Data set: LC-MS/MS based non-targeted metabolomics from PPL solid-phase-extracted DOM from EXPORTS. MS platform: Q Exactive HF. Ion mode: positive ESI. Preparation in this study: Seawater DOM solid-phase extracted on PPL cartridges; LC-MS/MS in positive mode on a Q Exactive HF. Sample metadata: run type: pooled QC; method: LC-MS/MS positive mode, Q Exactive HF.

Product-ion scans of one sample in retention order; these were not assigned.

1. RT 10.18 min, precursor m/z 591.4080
591.4078 1.00, 216.8085 0.24, 74.0969 0.10, 303.3407 0.07, 183.1618 0.05, 80.9482 0.03, 131.8674 0.03, 426.6692 0.03

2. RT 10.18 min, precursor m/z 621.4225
74.0970 1.00, 183.1624 0.58, 185.1591 0.13, 147.1856 0.10, 217.1264 0.10, 621.4167 0.08, 603.4061 0.04, 303.3261 0.03, 381.8060 0.02, 138.0607 0.02, 70.9521 0.02, 169.8747 0.01

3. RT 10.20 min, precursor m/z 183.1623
74.0971 1.00, 118.9677 0.18, 57.0706 0.11, 141.9833 0.05, 113.9641 0.05, 95.0861 0.03, 155.9747 0.02, 81.0705 0.02, 109.1015 0.02, 105.0341 0.02, 59.9311 0.02, 150.9579 0.02, 131.9744 0.02, 67.0549 0.02, 72.9380 0.01, 83.0863 0.01, 69.0707 0.01, 71.0499 0.01

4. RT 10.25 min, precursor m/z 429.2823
371.2767 1.00, 80.9485 0.95, 74.0970 0.75, 221.1471 0.51, 57.0705 0.46, 371.1615 0.38, 197.0291 0.32, 62.9824 0.31, 221.1264 0.31, 424.2782 0.29

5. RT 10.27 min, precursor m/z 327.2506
95.0164 1.00, 327.2484 0.75, 77.0059 0.39, 118.0322 0.12, 69.0707 0.04, 83.0861 0.04, 81.0705 0.04, 95.0858 0.04, 80.9486 0.04, 97.1017 0.03, 113.0267 0.03, 67.0548 0.03, 109.0321 0.03, 117.0368 0.03, 309.2591 0.03, 219.9710 0.02, 55.0550 0.02, 109.1016 0.02

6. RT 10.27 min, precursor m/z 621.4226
74.0970 1.00, 183.1624 0.61, 185.1593 0.16, 147.1855 0.11, 80.9482 0.01, 203.0029 0.01, 57.0707 0.01, 372.0022 0.01

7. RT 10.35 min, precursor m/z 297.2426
95.0860 1.00, 251.2369 0.85, 81.0705 0.82, 297.2406 0.76, 121.1014 0.71, 83.0862 0.54, 67.0549 0.53, 69.0705 0.53, 107.0859 0.50, 93.0703 0.48, 109.1016 0.48, 135.1169 0.45, 71.0862 0.40, 183.1745 0.38, 57.0706 0.38, 79.0548 0.34, 233.2264 0.25, 55.0550 0.23

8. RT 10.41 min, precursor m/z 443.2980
275.1101 1.00, 385.2920 0.24, 217.1048 0.11, 74.0970 0.08, 185.0294 0.05, 217.7503 0.03, 217.7758 0.02, 75.1004 0.02, 171.0137 0.02, 385.2348 0.01

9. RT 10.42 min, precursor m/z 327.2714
95.0164 1.00, 77.0059 0.41, 118.0322 0.14, 327.2712 0.13, 113.0268 0.03, 97.1017 0.03, 83.0861 0.03, 81.0705 0.03, 69.0705 0.03, 109.0320 0.03, 61.0111 0.03, 95.0859 0.03, 309.2613 0.02, 109.1016 0.02, 80.9483 0.02, 67.0549 0.02, 55.0548 0.02, 117.0368 0.01

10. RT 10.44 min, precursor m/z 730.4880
74.0971 1.00, 183.1624 0.84, 185.1595 0.17, 147.1856 0.14, 217.0688 0.05, 292.2285 0.04, 401.2954 0.02, 403.2905 0.02, 294.2256 0.02, 303.3230 0.02, 217.0438 0.02, 57.0708 0.01

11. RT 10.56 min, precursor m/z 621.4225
74.0970 1.00, 183.1624 0.56, 185.1593 0.12, 147.1857 0.11, 57.0706 0.01, 69.0480 0.01

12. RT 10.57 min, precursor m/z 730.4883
183.1624 1.00, 74.0970 0.94, 185.1594 0.20, 147.1855 0.13, 292.2284 0.04, 401.2933 0.03, 184.1660 0.03, 403.2899 0.02, 294.2270 0.02, 223.0833 0.01, 80.9485 0.01

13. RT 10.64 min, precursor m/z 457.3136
457.3176 1.00, 74.0970 0.47, 171.0144 0.45, 172.0140 0.21, 275.1098 0.20, 217.9009 0.16, 197.0659 0.11, 155.0188 0.09, 57.0706 0.09, 153.0030 0.08, 217.8753 0.07, 303.3226 0.06, 399.3087 0.06, 184.8887 0.06, 198.0678 0.05, 298.8607 0.05, 80.9484 0.05

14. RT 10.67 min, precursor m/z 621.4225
74.0970 1.00, 183.1623 0.48, 185.1596 0.10, 147.1855 0.10, 57.0707 0.03, 365.0997 0.02, 502.3994 0.01

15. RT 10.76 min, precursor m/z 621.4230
74.0970 1.00, 183.1624 0.49, 185.1593 0.12, 147.1856 0.09, 621.4230 0.02, 57.0705 0.01

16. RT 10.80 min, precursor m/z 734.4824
74.0970 1.00, 183.1624 0.51, 185.1594 0.43, 147.1856 0.12, 216.8083 0.07, 184.1653 0.03, 294.2251 0.03, 303.3260 0.03, 75.1005 0.03, 186.1628 0.02, 57.0706 0.02, 403.2864 0.02, 405.2893 0.02, 292.2274 0.02, 296.2214 0.01, 80.9481 0.01, 404.2994 0.01

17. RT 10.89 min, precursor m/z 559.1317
559.1316 1.00, 74.0971 0.67, 217.1030 0.32, 132.0552 0.15, 217.1292 0.13, 303.3125 0.12, 544.3657 0.11, 160.1958 0.07, 67.0711 0.06, 181.1887 0.06

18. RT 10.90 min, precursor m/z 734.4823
74.0971 1.00, 183.1624 0.51, 185.1593 0.49, 147.1856 0.14, 184.1660 0.04, 294.2249 0.04, 75.1004 0.02, 403.2897 0.02, 405.2885 0.02, 292.2289 0.02, 57.0707 0.02, 296.2221 0.02, 186.1634 0.01, 303.3398 0.01

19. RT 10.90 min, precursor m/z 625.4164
74.0971 1.00, 185.1594 0.32, 171.0142 0.27, 183.1623 0.24, 147.1856 0.08, 155.0192 0.07, 75.1004 0.03, 153.0039 0.03, 194.0303 0.02, 57.0706 0.02, 184.1657 0.02, 224.2724 0.01, 178.0357 0.01

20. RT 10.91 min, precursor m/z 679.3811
74.0971 1.00, 132.0553 0.65, 183.1626 0.15, 134.0523 0.12, 205.1443 0.12, 241.1215 0.08, 96.0789 0.06, 352.1843 0.05, 350.1869 0.05, 216.7934 0.04, 243.1176 0.04, 75.1005 0.04, 185.1594 0.04, 57.0706 0.03, 147.1857 0.03, 207.1421 0.02, 303.3237 0.02, 173.0819 0.01

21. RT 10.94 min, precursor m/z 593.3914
74.0970 1.00, 183.1624 0.43, 185.1598 0.13, 147.1859 0.08, 219.9982 0.07, 283.0015 0.03, 303.3205 0.02, 587.6665 0.02, 53.9601 0.02, 512.3384 0.02, 124.8488 0.02

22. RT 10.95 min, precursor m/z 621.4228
74.0970 1.00, 183.1623 0.56, 185.1592 0.14, 147.1855 0.10, 57.0707 0.01

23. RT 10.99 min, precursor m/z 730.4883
74.0971 1.00, 183.1624 0.85, 185.1594 0.18, 147.1857 0.13, 292.2286 0.04, 605.4263 0.04, 401.2935 0.03, 403.2912 0.02, 294.2251 0.02, 57.0707 0.02, 650.4523 0.02, 303.3341 0.01, 577.3771 0.01

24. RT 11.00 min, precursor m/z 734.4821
74.0971 1.00, 183.1624 0.50, 185.1594 0.49, 147.1859 0.13, 75.1006 0.04, 294.2266 0.03, 57.0708 0.02, 184.1651 0.02, 403.2909 0.02, 405.2917 0.02, 657.1249 0.01, 292.2311 0.01, 224.2614 0.01, 56.8927 0.01, 431.2204 0.01, 55.9380 0.01

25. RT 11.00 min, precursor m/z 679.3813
74.0971 1.00, 132.0553 0.59, 183.1624 0.13, 134.0524 0.12, 205.1445 0.11, 241.1208 0.08, 243.1180 0.05, 96.0790 0.05, 352.1830 0.05, 350.1859 0.04, 57.0707 0.04, 75.1003 0.04, 185.1595 0.03, 147.1863 0.03, 303.3320 0.02, 207.1424 0.02

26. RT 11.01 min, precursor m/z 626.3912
473.3453 1.00, 74.0970 0.50, 283.2634 0.14, 171.0140 0.12, 172.0136 0.05, 216.9973 0.04, 57.0705 0.04, 155.0195 0.04, 185.1596 0.04, 216.9717 0.03, 183.1630 0.03, 89.0603 0.03, 75.1001 0.03, 153.0033 0.02, 87.0447 0.02, 186.1640 0.02, 303.3355 0.02, 147.1853 0.02

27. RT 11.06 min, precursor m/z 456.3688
171.0140 1.00, 197.0661 0.41, 153.0035 0.21, 155.0190 0.20, 74.0970 0.16, 194.0297 0.07, 137.0089 0.06, 179.0558 0.06, 433.3523 0.04, 181.0716 0.04, 220.0828 0.04, 178.0346 0.03, 303.3287 0.03, 391.3050 0.02, 57.0705 0.02, 170.9898 0.02, 162.0404 0.02, 414.3251 0.01

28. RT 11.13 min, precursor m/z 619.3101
619.3103 1.00, 499.3609 0.24, 74.0971 0.10, 142.9387 0.05, 183.1622 0.04, 239.0856 0.03, 539.3513 0.03, 265.1016 0.02, 195.0608 0.01, 515.3594 0.01, 499.2748 0.01, 303.3140 0.01, 243.1215 0.01, 283.1119 0.01, 309.1295 0.01, 303.3483 0.01, 455.3289 0.01, 151.0351 0.01

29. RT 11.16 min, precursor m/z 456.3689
171.0140 1.00, 197.0662 0.39, 153.0034 0.24, 155.0191 0.24, 74.0970 0.18, 194.0299 0.09, 220.0816 0.06, 137.0087 0.05, 179.0555 0.05, 433.3502 0.05, 178.0346 0.05, 391.3059 0.04, 181.0711 0.04, 173.0189 0.02, 224.2754 0.02, 304.7949 0.02, 90.9959 0.02, 229.2817 0.01

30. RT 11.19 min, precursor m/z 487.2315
487.2319 1.00, 142.9387 0.18, 367.2816 0.07, 64.9781 0.05, 407.2710 0.03, 74.0970 0.02, 371.1632 0.01, 383.2785 0.01, 80.9483 0.01, 218.9064 0.01

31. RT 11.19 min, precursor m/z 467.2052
467.2049 1.00, 198.9649 0.81, 355.0795 0.59, 311.0896 0.49, 242.9545 0.37, 62.9824 0.30, 74.0971 0.26, 217.0203 0.14, 385.2918 0.10, 216.9937 0.09, 64.9783 0.09, 387.2986 0.07, 303.3405 0.06, 51.9107 0.05, 224.9449 0.04, 57.0706 0.03, 79.9843 0.03

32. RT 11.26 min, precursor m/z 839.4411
839.4406 1.00, 719.4919 0.24, 218.1427 0.09, 303.3252 0.03, 375.1905 0.02, 209.8511 0.02

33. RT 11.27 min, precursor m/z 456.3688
171.0140 1.00, 197.0662 0.38, 153.0035 0.29, 155.0193 0.26, 194.0301 0.09, 137.0086 0.07, 433.3529 0.05, 220.0826 0.05, 179.0556 0.05, 181.0719 0.05, 64.9782 0.05, 74.0971 0.03, 178.0348 0.03, 391.3086 0.03, 244.8637 0.02, 224.2683 0.02, 85.0137 0.02

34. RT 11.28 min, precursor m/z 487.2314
487.2316 1.00, 142.9387 0.18, 367.2818 0.06, 64.9781 0.05, 407.2752 0.04, 383.2781 0.01, 371.1631 0.01, 363.2491 0.01, 319.2223 0.01, 80.9483 0.01, 303.3199 0.01, 107.0083 0.01

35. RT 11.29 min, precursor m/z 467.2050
467.2051 1.00, 198.9648 0.78, 355.0794 0.63, 311.0893 0.40, 216.8720 0.33, 242.9552 0.31, 62.9823 0.27, 64.9781 0.18, 74.0970 0.14, 303.3365 0.08, 216.7823 0.06, 105.8475 0.06, 55.0413 0.06, 432.9549 0.06, 364.0221 0.05, 161.8973 0.05, 62.9792 0.05

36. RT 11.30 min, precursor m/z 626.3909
473.3451 1.00, 171.0143 0.14, 74.0968 0.06, 64.9780 0.04, 172.0143 0.04, 155.0191 0.04, 71.0862 0.03, 89.0601 0.03, 522.3957 0.02, 90.9773 0.02, 280.9428 0.02, 75.9464 0.02, 429.3234 0.02

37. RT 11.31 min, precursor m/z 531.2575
531.2573 1.00, 411.3082 0.12, 142.9386 0.10, 59.0271 0.04, 451.3008 0.04, 427.3035 0.02, 363.2487 0.01, 64.9782 0.01, 239.0866 0.01, 151.0346 0.01, 59.0308 0.01, 107.0081 0.01, 195.0603 0.01, 265.1018 0.01, 319.2206 0.01, 407.2707 0.01

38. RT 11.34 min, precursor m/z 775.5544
775.5530 1.00, 707.3596 0.25, 156.1749 0.15, 64.9781 0.04, 222.2750 0.04, 622.4155 0.04, 587.4129 0.04, 487.9156 0.03, 441.0135 0.03, 373.8111 0.03, 270.9388 0.02

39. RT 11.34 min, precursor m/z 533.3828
533.3777 1.00, 64.9781 0.21, 195.0995 0.16, 217.0422 0.11, 251.1257 0.09, 411.3090 0.05, 303.3382 0.04, 144.9343 0.04, 413.3152 0.04, 142.9385 0.03, 451.3045 0.03, 339.2896 0.03, 97.1015 0.02, 67.0551 0.02, 269.9702 0.02, 244.1904 0.02, 56.0479 0.02

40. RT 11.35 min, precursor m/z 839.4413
839.4422 1.00, 719.4908 0.31, 217.0177 0.15, 303.3239 0.04, 129.9883 0.03

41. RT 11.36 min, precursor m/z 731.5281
731.5261 1.00, 663.3363 0.75, 217.2681 0.23, 543.3864 0.15, 606.4220 0.09, 303.3279 0.08, 475.3413 0.06, 64.9780 0.05, 578.3906 0.05, 504.9961 0.05, 455.8849 0.05, 280.0176 0.05, 287.0548 0.04, 359.7132 0.04, 248.8844 0.04, 167.8856 0.04, 54.8984 0.04

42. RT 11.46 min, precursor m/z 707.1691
707.1681 1.00, 587.4128 0.45, 142.9385 0.04, 239.0871 0.03, 216.9699 0.02, 543.3852 0.02, 195.0602 0.02, 176.8316 0.02, 287.1471 0.01, 309.1297 0.01, 407.2746 0.01, 283.1137 0.01, 499.3591 0.01, 176.8510 0.01

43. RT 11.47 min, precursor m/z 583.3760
364.2007 1.00, 349.1760 0.20, 64.9780 0.18, 333.1818 0.12, 430.3218 0.10, 364.2522 0.05, 405.2269 0.05, 463.2533 0.04, 224.2749 0.04, 290.3172 0.03, 347.1978 0.03, 80.0998 0.03, 74.0965 0.03, 80.8773 0.02, 67.0284 0.02

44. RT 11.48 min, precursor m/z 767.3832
767.3824 1.00, 647.4321 0.17, 486.4100 0.04, 74.0971 0.03, 707.3612 0.03, 64.9780 0.03, 224.2747 0.03, 485.4118 0.02, 603.4080 0.02

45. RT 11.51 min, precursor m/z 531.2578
531.2576 1.00, 411.3083 0.15, 142.9386 0.10, 451.2997 0.05, 59.0270 0.04, 64.9782 0.03, 303.3375 0.02, 239.0865 0.01, 427.3028 0.01, 59.0307 0.01, 265.1025 0.01, 363.2489 0.01, 407.2727 0.01, 194.1160 0.01, 195.0610 0.01, 107.0084 0.01, 151.0340 0.01, 221.0747 0.01

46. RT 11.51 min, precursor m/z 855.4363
855.4360 1.00, 735.4843 0.24, 218.0115 0.16, 563.0677 0.03, 581.6092 0.03, 303.3388 0.03, 524.1807 0.03, 193.9699 0.03, 80.9482 0.03, 85.1024 0.03, 123.0563 0.03, 95.0458 0.03, 76.9062 0.03

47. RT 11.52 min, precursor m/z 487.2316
487.2338 1.00, 64.9781 0.46, 142.9386 0.18, 371.1652 0.08, 223.7898 0.05, 367.2845 0.05, 407.2733 0.04, 80.9482 0.04, 243.1729 0.03, 366.8067 0.03

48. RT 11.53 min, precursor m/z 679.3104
559.3814 1.00, 64.9780 0.28, 543.3896 0.24, 232.9976 0.14, 289.1875 0.13, 160.2053 0.13, 87.9446 0.11

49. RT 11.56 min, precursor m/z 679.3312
559.3793 1.00, 303.3390 0.50, 64.9781 0.34, 543.3901 0.26, 446.0484 0.18, 94.8914 0.17, 241.7666 0.16

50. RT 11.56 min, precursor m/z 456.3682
171.0141 1.00, 197.0663 0.39, 153.0033 0.24, 155.0191 0.23, 64.9781 0.07, 137.0090 0.07, 433.3501 0.06, 194.0301 0.06, 179.0549 0.05, 74.0972 0.04, 224.2579 0.04, 181.0719 0.03, 178.0349 0.03, 391.3063 0.03, 65.0814 0.02, 86.0123 0.02

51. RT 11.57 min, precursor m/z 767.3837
767.3803 1.00, 647.4319 0.16, 74.0969 0.10, 64.9780 0.05, 486.4094 0.04, 707.3580 0.03, 765.3982 0.03, 505.1449 0.03, 113.8878 0.02

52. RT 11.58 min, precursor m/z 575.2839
575.2804 1.00, 455.3351 0.14, 64.9780 0.14, 371.1609 0.10, 74.0968 0.08, 142.9389 0.07, 296.0876 0.03, 78.9856 0.03

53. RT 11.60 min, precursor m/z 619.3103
619.3070 1.00, 499.3613 0.17, 217.0708 0.10, 303.3215 0.04, 64.9779 0.04, 142.9392 0.03, 384.7392 0.02, 369.8842 0.02, 265.1028 0.02, 175.9482 0.02

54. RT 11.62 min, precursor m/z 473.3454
473.3460 1.00, 74.0971 0.42, 64.9781 0.13, 57.0706 0.04, 273.7994 0.03, 186.8761 0.03, 122.1379 0.02

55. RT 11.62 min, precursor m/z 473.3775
74.0971 1.00, 64.9780 0.27, 257.8684 0.06, 114.1508 0.06

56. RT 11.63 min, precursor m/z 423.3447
423.3442 1.00, 90.9774 0.13, 82.9454 0.11, 64.9779 0.09, 158.9641 0.06, 218.9199 0.04, 79.1041 0.03

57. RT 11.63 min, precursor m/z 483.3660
483.3690 1.00, 64.9781 0.17, 437.3604 0.14, 379.3216 0.04, 303.3305 0.04, 54.0542 0.03, 78.9319 0.03, 52.0831 0.03

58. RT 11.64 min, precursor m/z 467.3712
467.3702 1.00, 74.0971 0.18, 64.9780 0.09, 303.3200 0.07, 355.0833 0.06, 398.7582 0.05, 391.1445 0.04, 198.9654 0.04

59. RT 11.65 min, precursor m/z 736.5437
74.0971 1.00, 217.2118 0.24, 57.0707 0.10, 64.9779 0.09, 303.3290 0.08, 495.2699 0.07, 455.3739 0.06, 90.9771 0.05, 383.1400 0.05, 95.0517 0.04, 258.2906 0.04, 326.0014 0.04

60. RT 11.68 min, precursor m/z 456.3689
171.0141 1.00, 197.0662 0.48, 155.0189 0.21, 153.0034 0.17, 217.8918 0.15, 194.0307 0.07, 137.0084 0.06, 179.0555 0.05, 181.0719 0.05, 391.3079 0.05, 74.0971 0.04, 433.3533 0.04, 303.3304 0.04, 178.0354 0.04, 220.0826 0.03, 162.0401 0.03, 222.1448 0.03, 94.9460 0.02

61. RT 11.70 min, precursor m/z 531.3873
531.3879 1.00, 217.9515 0.22, 64.9780 0.20, 74.0969 0.10, 227.0341 0.04, 130.0994 0.04, 55.9721 0.04, 283.8143 0.04, 50.9365 0.03

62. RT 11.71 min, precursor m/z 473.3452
473.3466 1.00, 74.0970 0.35, 64.9780 0.12, 303.3457 0.07, 110.0598 0.04, 328.2048 0.03

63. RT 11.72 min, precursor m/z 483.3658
483.3656 1.00, 442.3000 0.38, 64.9781 0.17, 437.3587 0.16, 405.3353 0.06, 74.0970 0.06, 213.8028 0.06, 168.1263 0.06, 82.9456 0.06, 78.9763 0.05

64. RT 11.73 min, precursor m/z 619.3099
619.3064 1.00, 499.3592 0.23, 64.9779 0.11, 224.2680 0.05, 142.9396 0.04, 320.1800 0.04, 503.5530 0.03, 280.9862 0.03, 59.9897 0.03

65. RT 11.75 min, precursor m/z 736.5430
74.0970 1.00, 57.0706 0.13, 495.2657 0.11, 439.2035 0.06, 551.3286 0.06, 383.1407 0.04, 607.3895 0.03, 327.0793 0.02, 663.4573 0.01

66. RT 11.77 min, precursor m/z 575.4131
575.4142 1.00, 371.1615 0.18, 64.9779 0.10, 221.1710 0.10, 221.1927 0.07, 129.9874 0.07, 530.4689 0.06, 287.0229 0.06, 154.1689 0.06, 63.9332 0.06, 74.0967 0.05, 283.8822 0.05, 461.8278 0.05, 480.1500 0.05

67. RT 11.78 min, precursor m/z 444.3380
444.3398 1.00, 185.0296 0.52, 74.0970 0.41, 186.0300 0.23, 171.0142 0.11, 400.6583 0.06, 263.3098 0.06, 187.9092 0.06, 82.9730 0.05, 61.9586 0.05

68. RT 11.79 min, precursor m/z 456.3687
171.0139 1.00, 197.0661 0.36, 155.0192 0.20, 153.0034 0.20, 194.0305 0.08, 137.0091 0.05, 179.0564 0.05, 219.0437 0.05, 219.0667 0.04, 433.3534 0.03, 220.0810 0.03, 151.1558 0.03, 181.0693 0.03, 74.0970 0.03, 442.6897 0.02, 303.3318 0.02, 87.9182 0.02

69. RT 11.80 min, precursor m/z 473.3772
74.0971 1.00, 64.9781 0.38, 303.3197 0.21, 57.0707 0.16, 424.1678 0.11, 323.3484 0.10, 401.8486 0.10, 204.0194 0.09, 70.9178 0.08, 55.0089 0.08

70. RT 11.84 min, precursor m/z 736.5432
74.0971 1.00, 57.0706 0.13, 495.2657 0.11, 439.2026 0.06, 551.3295 0.06, 383.1417 0.04, 607.3902 0.04, 327.0773 0.02, 663.4481 0.01

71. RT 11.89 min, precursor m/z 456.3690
171.0141 1.00, 197.0662 0.36, 155.0191 0.18, 153.0034 0.18, 194.0299 0.08, 179.0554 0.06, 137.0080 0.06, 64.9779 0.05, 181.0713 0.05, 433.3550 0.04, 74.0969 0.03, 220.0823 0.03, 224.2465 0.03, 391.3065 0.03, 67.9199 0.02, 348.3293 0.02

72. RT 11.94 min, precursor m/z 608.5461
74.0970 1.00, 64.9781 0.13, 90.9769 0.11, 57.0706 0.08, 82.0839 0.04

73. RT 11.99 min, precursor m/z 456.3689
171.0140 1.00, 197.0661 0.40, 153.0034 0.26, 155.0190 0.25, 194.0296 0.06, 433.3535 0.06, 137.0084 0.05, 179.0554 0.05, 74.0971 0.04, 178.0349 0.03, 181.0699 0.03, 224.2445 0.03, 205.7885 0.02

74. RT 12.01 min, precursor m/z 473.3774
74.0970 1.00, 64.9781 0.31, 303.3361 0.11, 171.0133 0.06, 130.0097 0.05
